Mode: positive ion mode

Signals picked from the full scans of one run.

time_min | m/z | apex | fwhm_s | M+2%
15.15 | 508.472 | 2.8e1 | 5 | -
15.15 | 568.572 | 2.4e1 | 13 | -
15.15 | 651.648 | 1.3e1 | 4 | -
15.15 | 207.019 | 1.3e1 | 5 | -
15.15 | 182.963 | 5.9e1 | 25 | -
15.15 | 576.547 | 2.9e1 | 5 | -
15.15 | 520.482 | 2.4e1 | 5 | -
15.15 | 532.486 | 2.3e1 | 4 | -
15.15 | 484.478 | 2.0e1 | 5 | -
15.15 | 588.525 | 1.6e1 | 4 | -
15.15 | 518.467 | 1.6e1 | 7 | -
15.16 | 314.279 | 5.7e1 | 4 | -
15.16 | 146.978 | 2.4e1 | 4 | -
15.16 | 702.522 | 1.3e1 | 3 | -
15.16 | 969.550 | 1.3e1 | 8 | -
15.16 | 315.274 | 1.1e1 | 4 | -
15.17 | 578.547 | 3.6e1 | 3 | -
15.17 | 114.016 | 3.1e1 | 15 | -
15.17 | 117.959 | 2.8e1 | 9 | -
15.17 | 496.479 | 2.5e1 | 5 | -
15.17 | 652.673 | 1.4e1 | 5 | -
15.18 | 165.991 | 5.0e1 | 20 | -
15.18 | 453.785 | 3.9e1 | 5 | -
15.18 | 539.189 | 2.5e1 | 5 | -
15.18 | 621.615 | 1.9e1 | 4 | -
15.18 | 547.480 | 1.3e1 | 3 | -
15.19 | 528.543 | 1.4e1 | 6 | -
15.19 | 291.625 | 1.1e1 | 5 | -
15.19 | 239.233 | 1.0e1 | 7 | -
15.20 | 186.979 | 5.4e1 | 7 | -
15.20 | 522.497 | 3.2e1 | 16 | -
15.20 | 619.582 | 2.1e1 | 5 | -
15.20 | 391.273 | 1.3e1 | 7 | -
15.21 | 586.515 | 2.6e1 | 5 | -
15.21 | 156.991 | 2.2e1 | 9 | -
15.21 | 478.446 | 1.2e1 | 3 | -
15.21 | 505.233 | 1.2e1 | 4 | -
15.21 | 109.518 | 1.0e1 | 11 | -
15.21 | 314.274 | 4.2e1 | 3 | -
15.21 | 550.525 | 3.8e1 | 3 | -
15.21 | 534.495 | 3.6e1 | 8 | -
15.21 | 102.506 | 1.4e1 | 14 | -
15.21 | 102.071 | 8.0e0 | 5 | -
15.22 | 142.991 | 4.4e1 | 22 | -
15.22 | 580.574 | 4.0e1 | 14 | -
15.22 | 101.010 | 3.8e1 | 37 | -
15.22 | 660.631 | 2.3e1 | 5 | -
15.22 | 244.889 | 2.1e1 | 6 | -
15.22 | 111.275 | 1.4e1 | 4 | -
15.22 | 689.662 | 1.2e1 | 5 | -
15.22 | 391.277 | 1.0e1 | 5 | -
15.23 | 634.625 | 2.8e1 | 8 | -
15.23 | 523.494 | 2.1e1 | 12 | -
15.23 | 518.456 | 1.9e1 | 4 | -
15.23 | 637.637 | 1.8e1 | 6 | -
15.23 | 509.479 | 1.6e1 | 8 | -
15.23 | 113.963 | 1.6e1 | 5 | -
15.23 | 470.478 | 1.5e1 | 4 | -
15.23 | 385.291 | 8.1e0 | 4 | -
15.24 | 594.591 | 3.4e1 | 4 | -
15.24 | 117.963 | 3.1e1 | 7 | -
15.24 | 616.589 | 2.6e1 | 3 | -
15.24 | 511.489 | 1.7e1 | 5 | -
15.24 | 631.577 | 1.7e1 | 3 | -
15.24 | 927.234 | 1.6e1 | 6 | -
15.24 | 246.888 | 1.1e1 | 5 | -
15.24 | 185.994 | 1.1e1 | 4 | -
15.24 | 677.664 | 1.0e1 | 3 | -
15.25 | 101.507 | 4.6e1 | 34 | -
15.25 | 596.608 | 3.5e1 | 7 | -
15.25 | 138.980 | 3.4e1 | 30 | -
15.25 | 622.610 | 3.3e1 | 5 | -
15.25 | 633.601 | 1.6e1 | 8 | -
15.26 | 145.957 | 5.4e1 | 25 | -
15.26 | 512.508 | 3.1e1 | 6 | -
15.26 | 482.467 | 3.0e1 | 4 | -
15.26 | 588.544 | 2.1e1 | 5 | -
15.26 | 597.591 | 1.5e1 | 4 | -
15.26 | 464.426 | 1.2e1 | 4 | -
15.26 | 510.496 | 4.0e1 | 11 | -
15.26 | 605.567 | 1.9e1 | 4 | -
15.26 | 595.581 | 1.6e1 | 7 | -
15.26 | 136.021 | 1.1e1 | 7 | -
15.26 | 201.981 | 1.0e1 | 4 | -
15.27 | 538.526 | 4.7e1 | 14 | -
15.27 | 648.652 | 2.7e1 | 6 | -
15.27 | 313.907 | 2.5e1 | 6 | -
15.27 | 589.522 | 1.6e1 | 4 | -
15.28 | 245.881 | 4.2e1 | 8 | -
15.28 | 606.582 | 4.1e1 | 10 | -
15.28 | 636.632 | 3.5e1 | 4 | -
15.28 | 508.484 | 3.2e1 | 10 | -
15.28 | 110.020 | 2.5e1 | 9 | -
15.28 | 137.967 | 2.2e1 | 5 | -
15.28 | 635.622 | 2.1e1 | 6 | -
15.28 | 188.975 | 9.1e0 | 4 | -
15.29 | 536.519 | 4.4e1 | 10 | -
15.29 | 223.990 | 4.4e1 | 9 | -
15.29 | 494.458 | 3.0e1 | 11 | -
15.29 | 648.639 | 2.9e1 | 5 | -
15.29 | 156.995 | 2.4e1 | 5 | -
15.29 | 424.370 | 1.0e1 | 4 | -
15.30 | 548.510 | 5.0e1 | 3 | -
15.30 | 664.656 | 2.3e1 | 7 | -
15.30 | 658.626 | 2.1e1 | 7 | -
15.30 | 674.624 | 1.5e1 | 4 | -
15.30 | 124.965 | 1.5e1 | 20 | -
15.30 | 591.248 | 1.5e1 | 4 | -
15.30 | 451.796 | 1.2e1 | 3 | -
15.31 | 600.548 | 2.5e1 | 7 | -
15.31 | 644.599 | 2.2e1 | 5 | -
15.31 | 485.281 | 1.6e1 | 7 | -
15.31 | 675.648 | 1.4e1 | 5 | -
15.31 | 726.671 | 9.4e0 | 5 | -
15.31 | 611.600 | 9.1e0 | 6 | -
15.31 | 585.461 | 7.9e0 | 4 | -
15.31 | 606.594 | 4.1e1 | 19 | -
15.31 | 574.530 | 4.0e1 | 13 | -
15.31 | 100.957 | 2.4e1 | 5 | -
15.31 | 700.663 | 1.7e1 | 7 | -
15.31 | 101.967 | 1.4e1 | 5 | -
15.31 | 105.958 | 8.1e0 | 6 | -
15.32 | 541.555 | 1.5e1 | 7 | -
15.32 | 509.485 | 1.4e1 | 6 | -
15.32 | 655.623 | 1.2e1 | 5 | -
15.33 | 604.573 | 3.5e1 | 8 | -
15.33 | 607.587 | 2.9e1 | 4 | -
15.33 | 117.960 | 2.4e1 | 17 | -
15.33 | 511.500 | 1.8e1 | 7 | -
15.34 | 578.562 | 4.3e1 | 11 | -
15.34 | 572.500 | 1.7e1 | 7 | -
15.34 | 559.493 | 8.1e0 | 4 | -
15.35 | 664.667 | 2.2e1 | 5 | -
15.35 | 532.488 | 2.2e1 | 10 | -
15.35 | 927.219 | 1.8e1 | 9 | -
15.35 | 103.955 | 1.8e1 | 3 | -
15.35 | 690.687 | 1.5e1 | 2 | -
15.35 | 603.569 | 1.3e1 | 5 | -
15.35 | 167.979 | 1.1e1 | 5 | -
15.35 | 147.959 | 9.1e0 | 5 | -
15.35 | 224.990 | 9.1e0 | 5 | -
15.35 | 171.152 | 9.1e0 | 3 | -
15.36 | 284.912 | 3.8e1 | 8 | -
15.36 | 569.587 | 1.9e1 | 7 | -
15.36 | 678.669 | 1.8e1 | 7 | -
15.36 | 112.085 | 1.1e1 | 4 | -
15.36 | 113.969 | 1.0e1 | 3 | -
15.36 | 158.956 | 9.3e0 | 6 | -
15.37 | 186.981 | 5.6e1 | 6 | -
15.37 | 165.993 | 4.3e1 | 9 | -
15.37 | 453.782 | 3.6e1 | 8 | -
15.37 | 617.552 | 1.9e1 | 3 | -
15.37 | 140.958 | 1.7e1 | 7 | -
15.37 | 137.964 | 1.4e1 | 7 | -
15.37 | 125.973 | 1.2e1 | 11 | -
15.37 | 154.967 | 1.2e1 | 2 | -
15.37 | 592.569 | 4.7e1 | 10 | -
15.37 | 550.535 | 4.3e1 | 5 | -
15.37 | 618.577 | 3.5e1 | 5 | -
15.37 | 602.552 | 3.1e1 | 6 | -
15.37 | 616.586 | 2.2e1 | 5 | -
15.38 | 536.509 | 4.2e1 | 9 | -
15.38 | 100.961 | 2.1e1 | 4 | -
15.38 | 649.627 | 1.9e1 | 3 | -
15.38 | 182.191 | 1.7e1 | 5 | -
15.38 | 673.627 | 1.2e1 | 4 | -
15.38 | 302.898 | 1.2e1 | 10 | -
15.38 | 258.917 | 1.2e1 | 3 | -
15.38 | 105.954 | 8.1e0 | 4 | -
15.39 | 144.981 | 5.6e1 | 7 | -
15.39 | 223.987 | 3.9e1 | 7 | -
15.39 | 634.620 | 3.8e1 | 7 | -
15.39 | 617.407 | 2.7e1 | 3 | -
15.39 | 506.460 | 2.6e1 | 13 | -
15.39 | 114.017 | 2.6e1 | 5 | -
15.39 | 579.548 | 2.5e1 | 5 | -
15.39 | 167.988 | 1.8e1 | 12 | -
15.40 | 526.520 | 3.9e1 | 5 | -
15.40 | 620.600 | 3.9e1 | 17 | -
15.40 | 582.585 | 3.1e1 | 12 | -
15.40 | 609.610 | 2.8e1 | 6 | -
15.40 | 558.495 | 1.9e1 | 3 | -
15.40 | 109.521 | 9.1e0 | 3 | -
15.41 | 608.609 | 4.1e1 | 5 | -
15.41 | 703.685 | 1.1e1 | 5 | -
15.42 | 576.547 | 4.8e1 | 4 | -
15.42 | 146.984 | 3.0e1 | 4 | -
15.42 | 588.553 | 2.8e1 | 5 | -
15.42 | 614.562 | 2.2e1 | 4 | -
15.42 | 615.553 | 1.7e1 | 5 | -
15.42 | 555.569 | 1.6e1 | 9 | -
15.42 | 556.573 | 1.4e1 | 5 | -
15.42 | 339.338 | 1.1e1 | 6 | -
15.42 | 541.199 | 2.5e1 | 5 | -
15.42 | 286.906 | 2.2e1 | 7 | -
15.42 | 357.263 | 1.9e1 | 6 | -
15.43 | 508.476 | 3.5e1 | 6 | -
15.43 | 632.606 | 3.4e1 | 6 | -
15.43 | 565.541 | 2.8e1 | 7 | -
15.43 | 639.144 | 1.1e1 | 7 | -
